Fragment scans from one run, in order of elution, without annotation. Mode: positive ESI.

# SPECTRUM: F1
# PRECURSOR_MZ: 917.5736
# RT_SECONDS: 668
质荷比;相对强度 %
267.2645;19
507.2240;18
521.2578;28
530.2144;22
565.2399;30
571.2483;21
579.2625;41
580.2145;21
589.2448;48
590.2499;19
592.2484;21
607.2528;53
619.3361;26
622.2391;25
625.2620;32
639.2769;70
640.2834;100
643.2326;26
747.6567;23
886.5567;22
914.6541;19
917.5620;49

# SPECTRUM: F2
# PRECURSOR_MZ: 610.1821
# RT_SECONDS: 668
质荷比;相对强度 %
221.0923;21
225.0421;32
239.0968;66
266.9953;14
268.9810;16
279.1623;14
281.0510;44
285.0070;66
286.0171;13
299.0547;15
300.0710;12
303.0090;10
317.3121;10
344.9728;14
355.0688;100
356.0797;29
357.0638;18
400.9831;11
415.0326;24
419.0015;21
419.9952;12
462.4341;10

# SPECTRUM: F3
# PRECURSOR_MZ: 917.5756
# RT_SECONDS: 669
质荷比;相对强度 %
225.1031;20
283.1609;11
321.9616;14
325.3084;10
480.4317;11
521.2531;14
539.2635;14
565.2578;10
579.2566;26
580.2639;12
592.2656;14
607.2516;16
620.2727;10
639.2838;96
640.2855;31
641.2827;13
661.5532;11
799.5363;23
857.5569;10
859.2089;10
914.6558;13
917.5704;100

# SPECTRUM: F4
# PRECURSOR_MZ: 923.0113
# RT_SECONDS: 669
质荷比;相对强度 %
193.1199;14
327.2313;14
333.2737;17
341.0157;18
355.0838;15
357.0662;25
361.0345;22
371.0944;37
372.0871;16
417.0197;15
429.1015;29
445.1308;16
446.1104;25
589.1603;19
606.2263;18
649.2076;22
651.2643;14
686.9668;15
872.6304;16
918.5795;45
918.6589;18
923.0051;100

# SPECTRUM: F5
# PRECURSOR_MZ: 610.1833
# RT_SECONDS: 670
质荷比;相对强度 %
221.0849;14
225.0455;5
239.0955;39
240.0977;8
266.9987;17
268.9834;7
281.0528;14
285.0101;49
286.0109;11
299.0618;45
300.0617;12
301.0599;7
303.0196;7
344.9740;12
355.0694;100
356.0690;39
357.0674;20
373.0797;6
400.9845;18
415.0339;10
418.9932;17
419.9910;6

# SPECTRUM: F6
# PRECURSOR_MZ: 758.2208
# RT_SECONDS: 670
质荷比;相对强度 %
225.0436;18
239.0937;26
240.0960;14
281.0518;26
282.0551;8
285.0106;9
299.0624;100
300.0634;23
301.0601;13
341.0178;26
344.9789;10
355.0703;39
356.0744;13
359.0284;68
360.0266;23
361.0255;9
415.0373;42
416.0345;18
417.0373;17
429.0904;18
430.0874;10
503.1049;9

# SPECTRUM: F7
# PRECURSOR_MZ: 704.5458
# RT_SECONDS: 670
质荷比;相对强度 %
190.1214;22
225.0475;11
240.1490;7
245.1164;21
246.1220;12
263.1256;7
276.1590;9
286.1418;55
304.1563;19
322.1649;100
323.1663;22
350.1599;25
355.0768;8
434.2911;71
435.2893;9
436.2948;8
462.2868;16
480.2987;9
481.2944;7
592.4226;18
593.4260;14
704.5401;43

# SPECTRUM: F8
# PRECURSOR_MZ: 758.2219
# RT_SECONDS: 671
质荷比;相对强度 %
221.0855;15
225.0435;26
239.0961;46
240.0921;13
281.0537;35
299.0622;100
300.0632;27
301.0604;15
341.0204;28
344.9777;8
355.0700;54
356.0707;18
357.0652;9
359.0279;58
360.0268;19
361.0245;14
415.0357;52
416.0379;14
429.0891;30
430.0904;11
431.0863;8
503.1124;8

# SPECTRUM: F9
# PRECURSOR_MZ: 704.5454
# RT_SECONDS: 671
质荷比;相对强度 %
190.1237;14
240.1438;11
245.1156;20
276.1589;11
286.1429;67
287.1498;20
288.1507;13
304.1547;80
305.1584;32
322.1682;70
323.1711;32
350.1636;50
351.1636;10
434.2905;100
435.2991;18
462.2851;44
463.2867;22
546.4166;11
548.4182;13
591.3918;11
592.4184;23
593.4301;18

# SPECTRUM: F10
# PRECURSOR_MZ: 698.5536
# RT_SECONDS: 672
质荷比;相对强度 %
207.0688;23
210.0943;17
235.0638;12
253.0724;100
269.1904;10
280.1664;10
281.0464;11
285.0041;18
290.2075;11
293.2151;13
309.1343;20
317.1346;10
325.1967;11
355.3060;13
369.1855;16
394.2606;10
417.3022;16
519.3544;11
576.5000;11
598.4815;11
612.6842;12
695.4437;11

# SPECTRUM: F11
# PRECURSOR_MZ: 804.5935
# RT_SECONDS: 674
质荷比;相对强度 %
255.1243;36
301.1584;50
335.1360;39
347.2025;49
427.1138;34
481.3508;40
539.3391;43
578.4729;64
587.3962;32
601.5214;100
604.4451;55
623.4929;32
624.5269;47
639.4219;51
686.6581;33
731.5072;32
744.6184;36
749.5528;46
800.5695;34
801.4634;45
802.5998;31
802.6755;33

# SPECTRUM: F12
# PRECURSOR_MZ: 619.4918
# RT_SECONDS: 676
质荷比;相对强度 %
273.2109;14
282.1692;20
293.2777;10
393.3249;10
398.2764;18
444.4243;17
505.3450;16
506.3491;10
507.3617;13
516.0868;16
557.4455;9
557.4879;18
559.5107;8
560.4009;9
584.0646;6
591.0865;5
603.5607;13
617.4675;63
617.5863;18
619.4880;100

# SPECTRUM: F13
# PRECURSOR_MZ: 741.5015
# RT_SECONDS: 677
质荷比;相对强度 %
207.1146;8
233.1779;15
238.1339;13
256.1448;10
283.2400;12
359.0308;10
371.2362;9
376.2182;14
433.3071;15
459.3440;9
487.3492;10
519.3592;10
576.5007;9
599.5023;12
641.0228;14
675.5723;9
682.5002;12
728.5716;10
738.5974;9
739.4799;14
739.5609;13
741.5029;100

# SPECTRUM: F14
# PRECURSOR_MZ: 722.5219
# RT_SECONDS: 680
质荷比;相对强度 %
384.1502;1
404.9980;1
439.2066;6
440.2050;3
495.2662;53
495.5345;1
496.2705;19
497.2706;4
498.3076;1
551.3261;100
552.3297;31
553.3352;7
554.3198;1
607.3907;75
608.3949;32
609.3939;6
663.4507;15
664.4475;11
665.4623;5
685.4339;61
686.4350;5
703.4654;1

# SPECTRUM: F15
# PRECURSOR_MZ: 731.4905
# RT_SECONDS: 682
质荷比;相对强度 %
224.0925;13
495.2646;17
551.3303;19
607.3904;25
608.3860;10
647.4212;56
648.4202;12
649.4326;15
662.4489;24
664.3258;11
666.3035;12
667.5093;9
686.4391;100
687.4408;90
688.3344;9
688.4396;25
691.4122;29
691.9254;9
693.4014;9
696.0986;12
720.3788;28
721.3920;18

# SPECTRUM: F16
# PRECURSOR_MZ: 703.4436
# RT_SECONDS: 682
质荷比;相对强度 %
184.0737;5
231.0158;3
283.2564;4
288.1518;4
342.0150;7
350.1830;3
359.0328;5
495.2666;6
495.3133;4
551.3255;3
551.3453;4
591.3424;5
607.3891;3
685.4341;100
685.5670;6
685.8169;2
685.9612;5
686.4305;60
686.5504;4
687.4391;37
688.4284;3
701.4003;11

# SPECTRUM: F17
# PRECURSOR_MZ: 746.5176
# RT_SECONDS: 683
质荷比;相对强度 %
433.3159;9
439.1994;9
495.2113;7
495.2581;20
497.2653;5
550.4081;7
551.3314;49
552.3318;27
575.5042;11
587.5613;7
607.3939;32
608.3945;14
640.9691;5
659.3130;9
664.4584;7
685.4379;100
686.4407;83
687.4338;20
687.4822;17
688.4380;6
729.5799;7
744.5184;8

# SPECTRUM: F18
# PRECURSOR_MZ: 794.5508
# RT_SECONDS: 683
质荷比;相对强度 %
359.0268;9
439.1953;5
446.2978;10
495.2577;57
495.3009;8
496.2639;8
497.2530;5
551.3324;49
552.3226;18
576.5087;6
583.3837;4
607.3923;100
608.4103;7
625.3995;6
663.4432;36
664.4386;15
665.4757;8
686.4462;6
755.3405;16
757.3322;7
792.5504;5
794.5393;9

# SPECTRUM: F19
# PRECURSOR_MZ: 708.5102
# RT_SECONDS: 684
质荷比;相对强度 %
279.2293;6
304.1683;11
350.1711;7
406.2954;5
439.2091;18
440.2001;6
495.2658;77
495.9329;6
496.2576;16
551.3260;100
552.3304;45
553.3522;10
607.3900;99
608.3914;42
609.3995;24
663.4465;38
664.4387;8
687.4503;17
688.4402;6
696.3168;6
705.8214;6
706.4893;7

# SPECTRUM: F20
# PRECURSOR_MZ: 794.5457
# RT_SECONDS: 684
质荷比;相对强度 %
217.1584;11
239.0704;7
252.2088;10
315.2962;8
341.3067;10
439.1996;15
495.2558;23
496.2750;30
551.3225;98
552.3309;38
607.3840;100
608.3930;31
609.3964;15
663.4600;50
664.4595;24
665.4545;9
685.4456;12
686.4556;8
755.3416;7
771.3447;7
773.3489;8
790.5453;7

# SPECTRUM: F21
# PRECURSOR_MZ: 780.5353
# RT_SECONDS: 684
质荷比;相对强度 %
277.2127;8
301.0500;14
357.0573;14
467.3758;10
495.2716;62
496.2659;8
534.9774;8
538.9758;14
551.3278;44
552.3389;34
572.0296;9
576.5231;7
607.3903;100
608.3932;37
609.3585;13
609.4111;14
663.4499;82
664.4536;16
666.4624;12
719.6411;9
777.6573;8
778.5600;8

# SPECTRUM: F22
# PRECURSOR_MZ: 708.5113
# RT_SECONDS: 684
质荷比;相对强度 %
239.1743;6
280.1580;6
296.1777;5
332.3101;6
361.0261;6
411.3594;5
417.3185;5
435.2819;6
495.2672;58
496.2665;9
551.3323;100
552.3268;45
553.3436;5
607.3917;51
608.2113;5
608.3968;25
663.4525;37
664.4701;17
665.4586;11
686.4423;8
705.4719;6
705.5330;6

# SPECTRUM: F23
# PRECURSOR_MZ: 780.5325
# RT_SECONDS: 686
质荷比;相对强度 %
233.1713;12
285.0282;16
295.1462;11
301.0541;14
313.2583;11
341.0241;11
356.0677;40
357.0658;24
495.2638;42
511.3407;10
537.9804;12
551.3339;49
552.3492;28
553.9937;11
561.4015;12
607.3435;16
607.3928;100
608.3832;24
663.4573;22
664.4507;29
665.4653;16
778.5647;11

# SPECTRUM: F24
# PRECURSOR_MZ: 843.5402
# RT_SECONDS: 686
质荷比;相对强度 %
177.0875;4
182.2046;7
357.0713;3
414.1937;6
422.2381;5
477.2639;3
491.2577;4
503.2440;35
503.3996;6
504.2527;8
521.2430;4
522.2565;4
565.2426;100
565.3087;7
565.3886;4
566.2472;20
566.3724;4
567.2454;12
604.5432;5
608.2911;4
748.5219;4
841.1694;4

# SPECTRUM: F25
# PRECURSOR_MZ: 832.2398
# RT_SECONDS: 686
质荷比;相对强度 %
221.0832;12
225.0419;10
239.0953;37
281.0489;18
285.0107;11
286.0121;7
299.0579;31
300.0594;11
341.0178;17
342.0155;8
355.0672;100
356.0725;17
357.0750;11
359.0273;21
360.0301;7
371.1007;7
373.0772;12
415.0336;22
416.0288;7
417.0388;7
429.0885;16
430.0911;7

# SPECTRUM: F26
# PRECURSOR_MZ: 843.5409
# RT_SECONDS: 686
质荷比;相对强度 %
178.1031;4
182.1224;4
183.0934;7
297.2729;6
324.2979;6
417.3676;5
503.2453;40
504.2472;18
504.2909;5
505.2539;15
521.2524;10
522.2590;4
537.2625;4
541.3870;5
565.2429;100
565.9336;4
566.2446;45
567.2460;8
605.4793;6
783.8453;4
841.1884;5
843.5383;7

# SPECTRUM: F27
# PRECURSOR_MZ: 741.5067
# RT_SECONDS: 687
质荷比;相对强度 %
204.1559;4
237.1642;6
259.2343;4
330.1858;4
335.1682;3
361.0243;6
365.0418;6
451.3496;6
456.3784;7
551.3420;6
559.3494;4
577.5182;5
578.5289;7
607.3904;15
641.6491;6
675.6293;4
685.4370;21
686.4344;13
686.4791;5
687.4449;4
727.7416;4
741.5013;100

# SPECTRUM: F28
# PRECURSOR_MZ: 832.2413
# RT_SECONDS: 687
质荷比;相对强度 %
221.0844;16
225.0420;13
227.0231;9
239.0960;36
240.0963;8
266.9998;7
281.0503;11
299.0619;56
300.0653;17
341.0155;8
344.9764;13
355.0712;100
356.0705;25
357.0669;12
359.0292;24
360.0299;6
373.0753;6
400.9823;6
415.0386;28
418.9990;6
429.0908;15
489.0514;7

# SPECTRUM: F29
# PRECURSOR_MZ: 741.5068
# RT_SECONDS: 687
质荷比;相对强度 %
229.0739;5
259.2359;4
260.2556;4
298.1548;4
332.1906;5
335.2192;6
433.3036;5
483.2206;3
495.2693;7
541.3112;4
560.3993;4
575.7864;5
578.5233;7
595.2592;8
603.5354;3
607.3853;4
615.3801;3
685.4322;17
686.4396;9
696.5085;5
738.7890;4
741.5031;100

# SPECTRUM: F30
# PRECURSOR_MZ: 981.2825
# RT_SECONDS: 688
质荷比;相对强度 %
221.0854;17
225.0420;28
227.0399;14
239.0943;100
281.0493;26
283.0471;19
295.1025;15
299.0612;37
300.0583;29
313.1062;15
355.0703;73
356.0675;31
357.0675;17
359.0284;17
361.0245;23
373.0818;21
415.0349;58
429.0883;58
430.0912;37
503.1133;27
660.9400;15
665.0715;15

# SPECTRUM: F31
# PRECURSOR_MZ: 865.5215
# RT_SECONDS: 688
质荷比;相对强度 %
197.0804;14
202.1882;13
325.3174;15
359.0339;13
372.0953;12
377.3743;13
391.0980;14
392.3623;13
465.2186;19
543.2503;14
565.3413;13
587.2177;100
588.2342;35
589.2191;15
597.4840;15
605.2341;15
611.5723;13
630.4579;16
806.5815;12
847.5495;13
863.7505;20
865.5174;17

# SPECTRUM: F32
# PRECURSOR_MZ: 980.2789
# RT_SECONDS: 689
质荷比;相对强度 %
221.0860;29
239.1021;49
240.1001;38
281.0495;62
295.0979;28
296.1026;20
299.0644;64
300.0647;40
341.0162;23
344.9812;21
353.8168;22
355.0707;94
356.0735;39
358.0753;17
359.0264;67
360.0326;23
415.0376;41
429.0911;100
430.1028;19
431.0967;21
505.1007;26
506.1005;21

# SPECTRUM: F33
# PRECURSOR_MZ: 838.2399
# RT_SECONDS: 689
质荷比;相对强度 %
221.0833;30
227.0443;36
239.0939;67
240.0938;46
241.0925;56
282.0465;29
299.0618;59
300.0648;40
301.0625;45
302.0579;27
326.9630;27
342.0262;26
355.0652;100
356.0676;62
357.0695;92
358.0678;42
360.0274;63
361.0248;26
415.0360;49
417.0321;36
418.0331;33
430.0850;30

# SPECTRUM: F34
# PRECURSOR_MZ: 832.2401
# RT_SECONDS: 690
质荷比;相对强度 %
221.0848;9
225.0437;11
239.0952;44
281.0506;12
285.0068;13
299.0605;60
300.0629;11
301.0612;8
341.0140;10
355.0698;100
356.0705;29
357.0671;22
358.0686;7
359.0274;27
360.0297;14
373.0828;11
400.9827;10
415.0363;28
416.0323;8
417.0417;10
429.0875;17
490.0574;7

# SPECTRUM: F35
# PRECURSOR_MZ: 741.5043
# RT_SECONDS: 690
质荷比;相对强度 %
192.0477;2
203.1773;4
227.2038;2
246.1267;3
255.1327;2
259.2366;3
312.7006;4
427.2606;2
427.3091;2
434.3066;2
483.3271;3
552.3593;3
561.2808;2
583.4220;3
599.4938;2
603.5348;2
673.5708;3
685.4323;10
685.5345;2
737.6106;4
739.6450;2
741.5083;100

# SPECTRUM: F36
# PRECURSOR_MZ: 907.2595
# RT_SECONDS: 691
质荷比;相对强度 %
221.0831;29
225.0440;31
239.0945;81
281.0486;28
285.0116;24
299.0632;48
300.0656;15
301.0623;15
341.0173;30
355.0719;100
356.0702;31
357.0688;34
359.0289;69
373.0853;18
415.0356;29
416.0435;15
429.0883;93
430.0887;30
431.0871;29
538.2542;15
625.2690;28
904.5811;18

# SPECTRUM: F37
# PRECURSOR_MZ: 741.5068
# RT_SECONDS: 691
质荷比;相对强度 %
199.1496;3
259.2457;7
291.2246;6
331.2567;4
332.2575;6
393.3048;3
457.3426;4
461.2098;4
513.2552;4
526.0579;4
554.2900;3
607.3842;3
627.4534;3
671.5692;4
685.4235;4
686.4816;2
687.4326;3
698.9879;4
708.3640;3
732.9624;2
738.7115;3
741.5048;100

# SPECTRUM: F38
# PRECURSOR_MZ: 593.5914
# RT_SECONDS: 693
质荷比;相对强度 %
236.2447;11
237.0312;9
309.3391;11
310.3124;100
310.7389;4
311.3164;35
327.3451;22
338.3490;19
555.4737;6
590.5566;5
590.6351;9
591.5571;3

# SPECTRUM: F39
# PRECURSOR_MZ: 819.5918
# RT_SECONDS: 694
质荷比;相对强度 %
187.1098;10
267.0843;10
307.0986;11
357.0695;10
395.2854;9
407.2040;8
464.2770;14
520.4060;9
539.3718;11
553.9950;10
554.0343;8
563.0505;8
649.3811;9
660.5100;9
662.5452;22
706.5140;32
721.0227;9
758.6196;10
815.5251;9
817.5715;13
817.6184;12
819.5977;100

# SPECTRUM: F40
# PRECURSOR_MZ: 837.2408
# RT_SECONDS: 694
质荷比;相对强度 %
239.0930;25
241.0986;15
299.0677;30
300.0728;14
301.0564;24
302.0579;13
355.0661;100
356.0735;34
357.0694;43
359.0358;15
361.0314;22
373.0721;15
400.9815;20
401.9871;16
402.9919;13
416.0326;24
417.0461;25
432.0734;13
432.0921;12
462.9468;14
536.9800;13
707.6253;13

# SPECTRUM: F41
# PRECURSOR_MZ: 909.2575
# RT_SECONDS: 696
质荷比;相对强度 %
221.0920;25
226.0419;39
239.0933;58
299.0602;90
300.0668;23
344.0227;26
355.0722;100
356.0682;44
357.0650;34
358.0661;30
359.0234;50
373.0806;20
415.0380;27
429.0881;34
430.0899;74
431.0835;36
475.9957;21
539.2480;22
627.2632;36
887.5426;37
905.5627;38
906.5791;22

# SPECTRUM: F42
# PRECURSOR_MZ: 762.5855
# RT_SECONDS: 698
质荷比;相对强度 %
184.0696;6
300.0712;7
319.2619;9
361.0284;8
382.2193;11
476.3354;8
494.3478;9
580.7311;11
583.8810;10
605.4767;7
606.4126;9
606.4690;35
633.4390;12
650.4308;10
650.4737;8
651.4612;12
706.6279;59
707.6267;10
707.6656;13
747.6524;8
759.6406;11
762.5941;100

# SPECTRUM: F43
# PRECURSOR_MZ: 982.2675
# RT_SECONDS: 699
质荷比;相对强度 %
209.0358;8
225.0444;19
226.0430;9
239.0950;11
281.0458;15
282.0490;7
297.0759;7
299.0621;35
314.1119;7
341.0203;12
355.0672;100
359.0306;14
361.0327;7
373.0836;9
417.0228;7
429.0877;36
430.0862;7
431.0836;19
494.0139;8
503.1080;13
505.1112;8
924.5240;9

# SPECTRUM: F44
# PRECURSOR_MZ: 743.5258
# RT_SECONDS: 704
质荷比;相对强度 %
189.1597;12
315.1780;13
319.2392;13
335.2102;11
352.2440;12
359.1489;11
400.9745;12
427.3232;17
433.2975;13
496.4531;11
507.2703;10
573.4749;9
621.3999;9
657.4858;9
677.6274;10
693.3731;9
699.4799;14
740.6851;16
741.5040;33
741.5761;28
741.6391;15
743.5248;100

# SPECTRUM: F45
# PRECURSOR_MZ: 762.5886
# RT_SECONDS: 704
质荷比;相对强度 %
181.1248;4
184.0722;6
225.0354;5
290.1452;6
291.2434;4
429.1082;4
436.2751;5
492.3292;7
494.3486;10
538.3290;6
577.3827;8
605.4627;4
606.4894;10
607.4739;8
650.4708;30
651.4587;10
658.9714;5
690.5789;4
702.5886;5
704.6309;5
706.6298;6
762.5907;100

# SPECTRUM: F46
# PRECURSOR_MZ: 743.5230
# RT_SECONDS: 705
质荷比;相对强度 %
264.2746;14
278.2123;12
351.1812;12
361.2619;10
369.2614;17
433.7905;11
455.2480;12
459.7373;9
501.3523;12
515.8551;14
571.4719;13
599.4144;15
676.5739;12
699.9735;8
701.6423;8
727.4046;9
739.5051;9
741.4313;9
741.5107;46
741.6570;13
741.7222;11
743.5162;100

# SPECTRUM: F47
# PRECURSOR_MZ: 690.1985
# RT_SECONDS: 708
质荷比;相对强度 %
222.0849;15
225.0444;25
226.0446;36
227.0394;25
239.0944;33
241.0938;30
299.0629;37
301.0535;16
341.0188;23
342.0189;17
343.0188;58
344.0172;20
355.0664;29
356.0656;22
357.0662;32
358.0686;18
359.0298;49
360.0297;65
361.0287;100
362.0251;51
363.0229;25
430.0973;17

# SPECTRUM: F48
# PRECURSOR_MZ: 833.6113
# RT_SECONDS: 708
质荷比;相对强度 %
195.1033;11
233.1817;16
247.1270;14
267.0834;14
281.0637;15
285.1046;14
355.0672;10
361.0360;12
391.2829;23
399.3616;15
400.9903;10
504.4281;10
638.4108;10
662.4682;9
721.8312;13
772.2501;11
781.5466;11
798.6028;11
830.6124;15
831.6013;50
832.1050;10
833.6046;100

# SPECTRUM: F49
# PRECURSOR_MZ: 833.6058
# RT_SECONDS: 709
质荷比;相对强度 %
267.0759;7
268.0895;9
285.1008;10
299.0651;8
300.0685;10
359.0312;10
361.0203;9
362.0550;12
378.2668;9
379.2754;6
604.5287;6
661.4028;8
691.5851;6
721.4924;10
772.6395;8
773.6255;17
775.5921;8
776.6308;8
781.5328;8
831.5941;41
832.0997;12
833.6079;100

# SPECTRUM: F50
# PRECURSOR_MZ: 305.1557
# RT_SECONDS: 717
质荷比;相对强度 %
212.1154;28
257.8904;73
258.1609;68
262.1933;47
303.1464;39
303.1815;100

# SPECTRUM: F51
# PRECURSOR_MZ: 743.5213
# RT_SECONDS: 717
质荷比;相对强度 %
176.1417;19
180.0435;18
185.0770;13
223.1409;14
282.0478;11
289.1869;11
299.2757;11
305.1781;10
348.3331;22
349.1969;18
353.1987;19
388.2642;16
515.4075;15
545.4138;14
551.4982;11
573.4957;16
600.4919;17
625.3869;16
636.5793;14
656.5720;15
741.5988;34
743.5114;100

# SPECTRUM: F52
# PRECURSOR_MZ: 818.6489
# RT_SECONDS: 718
质荷比;相对强度 %
285.0903;7
310.1691;8
376.2469;9
377.2055;8
430.2837;8
464.2642;6
540.3683;7
559.3558;5
643.0352;5
663.0053;6
706.5475;7
707.5317;13
707.5820;8
711.3754;6
724.0399;6
761.8125;6
809.6140;9
815.0299;7
815.5536;5
815.6422;8
816.6038;7
818.6471;100

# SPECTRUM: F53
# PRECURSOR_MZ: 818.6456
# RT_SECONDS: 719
质荷比;相对强度 %
263.1577;4
311.2000;5
323.1470;4
352.1404;6
464.2641;6
482.2694;5
530.3755;6
531.3885;4
551.3350;4
594.4053;5
597.4062;5
636.9808;4
650.5537;5
660.5376;4
682.5577;5
689.5172;6
706.5070;13
706.5519;12
707.5153;4
707.5366;6
815.5190;5
818.6465;100

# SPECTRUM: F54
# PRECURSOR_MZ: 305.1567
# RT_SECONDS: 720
质荷比;相对强度 %
186.0238;6
212.1116;7
230.1594;7
258.1251;5
303.1399;7
305.1562;100

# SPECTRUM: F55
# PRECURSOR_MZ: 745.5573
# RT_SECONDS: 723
质荷比;相对强度 %
195.0704;7
223.0923;3
241.0685;5
243.8246;4
248.2493;3
311.2566;4
335.2136;6
449.3105;4
450.9807;5
462.2204;3
521.3158;6
544.4068;4
578.3840;4
599.7593;3
633.4310;24
634.4470;5
636.4404;4
638.1965;5
718.4564;3
743.5126;4
743.6091;5
745.5605;100

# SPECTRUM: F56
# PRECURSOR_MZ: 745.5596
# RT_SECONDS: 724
质荷比;相对强度 %
179.1777;2
209.0892;2
240.0579;4
247.2526;2
278.1746;2
349.2233;3
364.2568;2
463.2180;3
486.2728;2
551.4966;3
603.5379;3
604.5424;3
606.5461;2
621.0278;3
633.4291;24
634.4321;7
683.0892;3
742.1188;2
742.3548;2
743.4748;2
743.6201;3
745.5583;100

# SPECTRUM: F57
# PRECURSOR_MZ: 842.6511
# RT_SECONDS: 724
质荷比;相对强度 %
271.1635;5
279.0863;5
293.2270;5
337.1533;6
344.2220;7
391.2144;8
515.0018;5
538.4181;6
575.0019;5
579.2798;5
584.4286;5
584.4737;6
591.4868;7
660.4876;9
732.4066;5
743.8822;8
772.6133;5
775.6797;9
839.4734;6
840.4943;14
840.6340;14
842.6459;100

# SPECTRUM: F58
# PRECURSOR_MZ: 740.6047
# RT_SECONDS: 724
质荷比;相对强度 %
189.1603;5
195.0059;5
195.0712;8
221.0472;13
237.1473;6
239.0547;100
239.0875;5
241.0743;7
257.0617;12
258.0683;6
259.0796;5
271.1671;9
399.2574;6
422.1248;6
491.3618;5
544.8577;6
550.4937;5
575.5069;9
599.5067;7
615.5243;5
697.4753;6
738.6649;5

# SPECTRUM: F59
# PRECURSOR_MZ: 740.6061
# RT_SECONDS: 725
质荷比;相对强度 %
213.0058;12
219.8972;15
221.0430;100
239.0565;84
240.0610;30
257.0618;70
309.2723;11
363.2502;15
457.3112;12
549.4855;12
551.5161;23
552.0901;14
575.4930;16
578.5324;20
592.3348;13
598.4823;19
599.5095;35
603.5327;26
621.5245;12
623.5031;15
633.4351;20
738.6895;17

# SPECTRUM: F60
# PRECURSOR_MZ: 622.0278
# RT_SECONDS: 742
质荷比;相对强度 %
266.9137;9
337.0900;9
347.1187;14
351.9557;13
390.8210;13
393.9705;15
398.2230;15
403.2564;10
421.7734;12
422.3589;12
455.7372;20
475.9939;12
477.9844;21
483.6852;11
492.7098;10
511.7286;10
528.6207;14
533.7351;12
540.0063;26
562.0823;18
605.1335;11
622.0242;100

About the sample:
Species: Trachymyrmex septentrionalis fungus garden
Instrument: maXis
Run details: material: fungus garden; extract: dichloromethane/methanol; method: C18 reversed phase, ESI, maXis Q-TOF
Title: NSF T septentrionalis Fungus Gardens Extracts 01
